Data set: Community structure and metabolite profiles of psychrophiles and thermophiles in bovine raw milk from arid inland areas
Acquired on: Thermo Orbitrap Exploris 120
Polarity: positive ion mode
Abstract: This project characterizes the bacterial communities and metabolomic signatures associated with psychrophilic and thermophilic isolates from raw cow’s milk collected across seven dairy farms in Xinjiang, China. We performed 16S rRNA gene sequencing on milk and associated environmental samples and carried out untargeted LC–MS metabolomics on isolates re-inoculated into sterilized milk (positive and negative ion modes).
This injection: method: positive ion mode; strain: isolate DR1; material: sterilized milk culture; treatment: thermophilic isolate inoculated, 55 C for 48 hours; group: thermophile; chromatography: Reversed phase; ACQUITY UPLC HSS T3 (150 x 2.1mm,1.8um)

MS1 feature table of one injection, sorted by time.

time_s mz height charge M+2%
44 538.8783 1.0e6 - -
44 794.8516 9.0e5 - -
44 606.8655 8.5e5 - -
44 140.0685 8.4e5 - -
44 742.8395 8.2e5 - -
44 674.8526 7.8e5 - -
44 790.8398 7.1e5 - -
44 544.8954 4.1e6 1 16
44 612.8828 3.6e6 1 16
44 680.8701 3.1e6 1 20
44 748.8575 2.7e6 1 18
44 424.8973 2.5e6 1 -
44 816.8451 2.3e6 1 17
44 356.9099 2.3e6 - -
44 492.8845 2.1e6 - -
44 884.8332 2.1e6 1 19
44 628.8596 1.8e6 1 7
44 696.8464 1.7e6 1 -
44 952.8212 1.6e6 1 18
44 560.8721 1.6e6 1 -
44 832.8218 1.5e6 1 -
44 764.8339 1.4e6 1 13
44 827.8430 1.3e6 1 -
44 900.8093 1.2e6 1 15
44 968.7971 1.2e6 1 14
44 301.1417 1.1e6 - -
44 793.8486 1.0e6 - -
44 997.8122 1.0e6 - -
44 725.8609 9.7e5 - -
44 691.8676 8.0e5 2 -
44 926.8152 7.2e5 - -
44 903.8177 1.5e6 1 -
44 869.8244 1.3e6 1 -
44 861.8368 1.3e6 1 -
44 971.8056 1.1e6 1 -
44 759.8546 1.1e6 1 -
44 895.8317 1.1e6 - -
44 937.8118 1.1e6 - -
44 835.8302 1.1e6 1 -
44 767.8428 1.0e6 1 -
44 929.8244 9.9e5 1 -
44 963.8190 9.0e5 2 -
44 877.8110 7.3e5 - -
44 226.9520 7.4e7 1 1
44 158.9644 1.9e7 - -
44 634.8773 1.7e7 1 4
44 702.8645 1.6e7 1 3
44 770.8520 1.4e7 1 4
44 838.8399 1.1e7 1 4
44 906.8275 9.2e6 1 6
44 974.8157 7.2e6 1 6
44 294.9395 5.0e6 1 -
44 736.8580 3.7e6 1 -
44 804.8458 3.3e6 1 -
44 872.8340 3.0e6 1 -
44 668.8709 3.0e6 1 -
44 940.8226 2.2e6 1 -
44 106.9506 1.5e6 - -
44 801.8362 1.1e6 - -
44 771.3538 1.0e6 - -
44 703.3664 1.0e6 - -
44 600.8837 9.6e5 - -
44 839.3418 9.5e5 - -
44 907.3291 8.8e5 2 -
44 805.3473 8.7e5 1 -
44 843.8180 8.5e5 1 -
44 699.8554 8.1e5 1 -
44 873.3355 7.9e5 2 -
44 775.8297 7.7e5 1 -
44 737.3601 7.6e5 2 -
44 941.3236 7.6e5 - -
44 979.7938 7.4e5 1 -
44 809.8234 7.1e5 - -
45 430.9147 2.7e7 1 3
45 362.9273 2.2e7 1 2
45 498.9023 1.8e7 1 4
45 566.8898 1.7e7 1 4
45 242.9260 1.4e7 1 8
45 446.8887 7.3e6 1 6
45 514.8761 5.4e6 1 8
45 718.8385 5.1e6 1 11
45 744.8451 3.5e6 1 -
45 778.8392 3.3e6 1 -
45 846.8270 3.3e6 1 -
45 880.8204 3.2e6 1 -
45 710.8514 2.9e6 1 -
45 812.8327 2.8e6 1 -
45 914.8145 2.7e6 1 -
45 990.7898 2.7e6 1 12
45 948.8085 2.4e6 1 -
45 982.8026 2.1e6 1 -
45 676.8579 1.9e6 1 -
45 820.8197 1.7e6 1 -
45 956.7957 1.5e6 1 -
45 642.8643 1.3e6 1 -
45 881.3221 1.0e6 2 -
45 975.3176 1.0e6 2 -
45 733.8489 1.0e6 - -
45 847.3288 9.7e5 2 -
45 684.8455 9.2e5 - -
45 779.3410 8.5e5 2 -
45 983.3044 8.1e5 2 -
45 813.3350 8.0e5 2 -
45 745.3467 8.0e5 2 -
45 378.9011 6.4e6 1 7
45 582.8638 4.9e6 1 8
45 786.8261 4.8e6 1 10
45 650.8512 4.5e6 1 10
45 854.8139 4.3e6 1 11
45 922.8016 3.5e6 1 14
45 310.9136 2.4e6 1 -
45 174.9384 2.1e6 - -
45 888.8075 1.8e6 1 -
45 752.8322 1.6e6 1 -
45 258.8999 1.2e6 - -
45 462.8628 1.0e6 - -
45 734.8120 9.0e5 - -
45 915.3164 8.5e5 2 -
45 598.8382 8.2e5 - -
45 870.7856 7.9e5 1 20
45 964.7784 7.5e5 1 -
45 530.8501 7.4e5 - -
45 394.8752 7.4e5 - -
45 896.7920 7.3e5 1 -
45 938.7690 7.1e5 - -
45 106.9508 1.2e6 - -
45 440.8705 7.3e5 - -
46 104.1072 2.8e7 1 -
46 304.8954 1.0e6 - -
47 595.1471 9.0e5 1 -
47 433.0941 3.0e6 1 4
47 211.5526 8.5e5 2 -
47 141.9589 8.4e5 - -
47 689.2121 9.9e6 1 7
47 851.2653 3.3e6 1 12
47 158.9615 1.7e6 - -
47 225.0351 1.1e6 - -
47 265.0236 9.2e5 - -
47 203.5638 8.7e5 2 -
47 455.1173 7.3e5 1 -
48 365.1061 4.8e7 1 3
48 140.0684 3.5e7 1 -
48 527.1592 1.3e7 1 5
48 439.1431 7.8e6 1 4
48 156.0425 3.7e6 1 9
48 381.0802 3.2e6 1 6
48 139.5312 1.3e6 - -
48 249.0461 1.2e6 1 16
48 233.9827 1.1e6 - -
48 122.5371 1.1e6 - -
48 130.5259 1.1e6 - -
48 353.0926 1.1e6 2 -
48 113.9639 9.4e5 - -
48 543.1335 9.1e5 1 -
48 345.1036 8.6e5 2 -
48 443.1243 8.4e5 2 -
48 361.0787 7.3e5 2 -
48 257.1478 4.9e7 1 1
48 200.0445 4.9e6 2 -
48 282.0876 4.5e6 2 -
48 371.1028 4.1e6 2 -
48 192.0557 3.3e6 2 -
48 363.1143 3.0e6 2 -
48 281.0711 2.9e6 2 -
48 273.0823 2.8e6 2 -
48 289.0573 2.6e6 2 -
48 294.0039 1.9e6 1 -
48 362.0977 1.9e6 2 -
48 707.2227 1.7e6 1 8
48 379.0891 1.6e6 2 -
48 354.1089 1.4e6 2 -
48 273.1217 1.3e6 - -
48 576.0996 1.2e6 1 -
48 280.0520 1.2e6 2 -
48 370.0838 1.1e6 2 -
48 280.9961 1.0e6 - -
48 221.1864 1.0e6 - -
48 208.0307 9.9e5 - -
48 394.1692 8.8e5 1 -
48 452.1297 8.3e5 2 -
48 191.0392 8.0e5 - -
48 396.0357 7.9e5 1 -
48 337.1113 7.5e5 1 -
48 460.1156 7.5e5 1 -
48 131.5424 7.5e5 - -
48 522.2041 7.3e5 1 -
48 118.0864 1.2e8 1 -
48 203.0531 9.3e6 1 -
48 290.0764 6.8e6 2 -
48 277.0900 3.7e6 1 2
48 360.1509 3.6e6 1 3
48 414.0463 3.6e6 1 -
48 324.0146 2.6e6 1 -
48 335.0956 1.1e6 1 -
48 298.0625 1.1e6 1 -
48 183.0504 1.1e6 2 -
48 233.0637 9.1e5 - -
48 283.0864 8.1e5 - -
48 445.0875 8.0e5 1 -
48 119.0898 6.3e6 1 -
48 325.1136 3.8e6 1 -
48 423.0650 2.1e6 - -
48 145.0498 1.0e6 1 -
48 435.0584 9.3e5 - -
48 127.0392 9.2e5 - -
48 433.0203 7.6e5 - -
48 425.0621 7.2e5 - -
49 116.0709 1.0e6 - -
49 235.1658 2.7e7 1 1
49 136.0621 8.5e5 - -
50 345.1776 1.9e6 1 -
50 329.2192 8.3e5 1 -
52 384.7730 8.7e5 2 -
52 194.1180 8.5e5 1 -
52 319.2598 7.7e5 1 -
52 485.3594 3.7e6 1 5
53 202.1806 6.1e7 1 1
53 246.2069 4.3e6 1 2
53 243.1834 2.3e6 2 -
53 521.3362 1.3e6 1 28
53 113.0348 9.8e5 1 -
53 158.1543 8.7e5 1 -
53 130.0501 7.2e5 1 -
54 172.9568 1.3e6 1 27
55 132.1022 8.5e5 1 -
58 199.9759 7.2e5 1 53
64 172.9774 3.7e6 - -
66 113.9639 2.3e6 - -
67 114.9717 7.8e5 1 -
67 182.9856 8.4e5 - -
67 224.1287 2.0e6 - -
67 141.9589 1.8e6 1 -
67 124.0396 8.9e5 1 -
68 202.1807 1.5e7 1 1
68 246.2070 3.1e6 1 -
68 152.0571 2.4e6 1 -
68 137.0461 1.9e6 1 10
68 113.0348 1.1e6 1 5
68 132.1022 2.1e7 1 -
68 243.1835 2.7e6 2 -
68 194.1181 1.8e6 - -
68 130.0502 1.7e6 1 -
68 268.1047 1.4e6 1 -
68 182.0816 1.2e6 1 -
68 485.3597 1.2e6 1 5
68 284.0997 1.2e6 1 3
68 252.1098 9.7e5 1 -
71 181.0265 1.1e6 - -
73 270.0956 9.4e5 1 -
74 110.0203 8.5e5 - -
75 110.0203 8.5e5 - -
77 195.1232 9.0e5 1 2
78 166.0866 4.9e6 1 -
78 120.0810 1.6e6 1 -
79 186.9567 1.1e6 - -
80 158.9617 3.8e6 1 -
81 243.1834 6.3e6 2 -
82 302.1970 1.8e6 1 2
83 110.0202 8.9e5 - -
89 110.0202 8.3e5 - -
92 221.1703 7.9e5 2 -
102 110.0202 7.3e5 - -
111 110.0202 7.2e5 - -
114 141.9589 1.1e6 - -
116 110.0202 7.2e5 - -
123 279.1560 1.5e6 1 2
123 284.1112 1.4e6 1 2
129 156.0392 2.2e6 - -
130 200.0477 5.8e7 1 33
130 154.0422 7.8e6 1 33
130 110.0202 8.4e5 - -
133 110.0203 7.8e5 - -
134 141.9589 1.2e6 1 -
163 114.0916 1.6e6 1 -
165 141.9589 9.5e5 - -
196 277.1665 1.1e6 1 -
201 256.8511 7.5e6 3 -
201 384.7730 6.0e6 2 -
201 110.0202 7.9e5 - -
202 344.2287 8.5e5 1 -
203 242.1757 3.4e6 3 -
203 362.7599 1.3e6 2 -
203 316.2126 1.7e6 1 3
205 110.0202 8.5e5 - -
207 406.7861 9.5e5 2 -
207 271.5265 1.2e6 3 -
210 290.1899 7.1e5 3 -
211 110.0202 9.1e5 - -
213 300.1995 2.0e6 2 -
213 336.5687 7.3e5 3 -
213 599.3915 9.7e5 1 7
214 252.6783 1.0e6 2 -
216 263.9357 1.4e6 - -
216 526.8639 1.1e6 - -
216 178.0503 1.0e6 1 -
216 351.2441 1.6e6 3 -
216 263.6849 2.2e6 2 -
217 425.7759 7.6e5 2 -
217 388.2551 2.1e6 1 3
217 526.3623 1.8e6 1 -
217 284.1863 1.3e6 3 -
218 110.0202 1.0e6 - -
218 294.8617 4.8e6 3 -
218 441.7889 3.0e6 2 -
219 300.1994 5.5e6 2 -
219 599.3915 1.2e6 1 7
219 110.0202 1.1e6 - -
220 280.1863 1.8e6 3 -
221 371.1974 8.5e5 1 5
221 278.1863 1.5e6 2 -
223 110.0202 1.2e6 - -
224 565.1565 5.6e6 1 7
225 432.2814 2.3e6 1 4
225 118.0865 8.3e5 - -
225 292.1929 8.9e5 - -
226 110.0202 1.2e6 - -
229 214.0635 8.8e5 1 32
230 476.3076 2.0e6 1 4
230 110.0202 1.3e6 - -
231 332.8725 9.5e5 3 -
233 110.0202 1.4e6 - -
234 520.3340 1.5e6 1 5
236 149.1176 9.5e5 1 -
236 235.1811 2.1e6 1 1
236 609.1829 8.3e5 1 15
237 110.0202 1.5e6 - -
237 564.3603 1.1e6 1 5
238 357.2156 1.4e6 2 -
238 178.0503 9.5e5 1 -
240 608.3869 7.4e5 1 6
240 110.0203 1.6e6 - -
243 110.0202 1.6e6 - -
245 198.1282 6.5e6 1 1
246 242.1546 2.5e6 1 2
246 194.1160 1.2e6 1 -
246 172.1337 8.4e5 1 -
248 110.0202 1.8e6 - -
249 430.2447 1.1e6 1 4
254 300.2786 7.4e5 2 -
256 110.0202 1.5e6 - -
259 218.2120 1.1e6 1 -
261 239.0896 2.8e6 1 1
261 110.0202 1.5e6 - -
262 272.1136 8.2e5 1 -
264 110.0202 1.6e6 - -
266 166.0503 1.1e6 1 -
269 110.0202 1.9e6 - -
271 222.1858 7.3e5 1 -
273 110.0202 2.0e6 - -
277 110.0202 2.3e6 - -
277 113.9639 9.4e5 - -
280 286.1292 9.0e5 1 -
281 110.0202 2.4e6 - -
282 110.0202 2.5e6 - -
285 246.2434 1.8e6 1 1
287 111.0204 9.2e5 - -
287 113.9639 8.7e5 - -
288 110.0202 2.7e6 - -
290 124.0872 7.9e5 - -
291 379.2965 2.5e6 1 3
296 110.0202 2.6e6 - -
297 226.1808 3.9e6 1 1
297 266.1734 9.4e5 1 -
297 244.1913 2.0e6 1 1
298 124.0872 9.0e5 - -
299 110.0203 2.5e6 - -
302 110.0203 2.7e6 - -
303 242.2849 1.0e6 1 2
304 318.3012 1.1e6 1 2
307 113.9639 7.2e5 - -
309 274.2748 2.5e7 1 2
309 110.0203 3.0e6 - -
309 112.0191 8.6e5 - -
310 318.3011 9.4e6 1 2
310 230.2485 6.4e6 1 1
310 163.0394 3.6e6 1 -
310 340.2832 9.1e5 1 -
311 290.2697 8.8e5 1 -
311 362.3275 1.8e6 1 3
311 112.0182 1.0e6 - -
311 113.9639 7.6e5 - -
312 110.0203 3.1e6 - -
312 111.0205 2.5e6 - -
313 112.0183 1.0e6 - -
313 110.0203 3.2e6 - -
314 100.0114 1.0e6 - -
314 272.2592 7.1e5 1 -
315 110.0202 2.7e6 - -
316 324.2362 7.6e5 1 -
316 343.2963 7.0e5 1 -
317 288.2903 1.6e8 1 2
317 110.0202 3.3e6 - -
317 100.0113 1.5e6 - -
317 124.0872 1.4e6 - -
317 332.3168 8.1e5 1 -
317 244.2641 2.5e7 1 1
317 111.0204 3.0e6 - -
319 110.0202 3.0e6 - -
319 149.0237 2.1e6 1 -
319 111.5194 2.0e6 - -
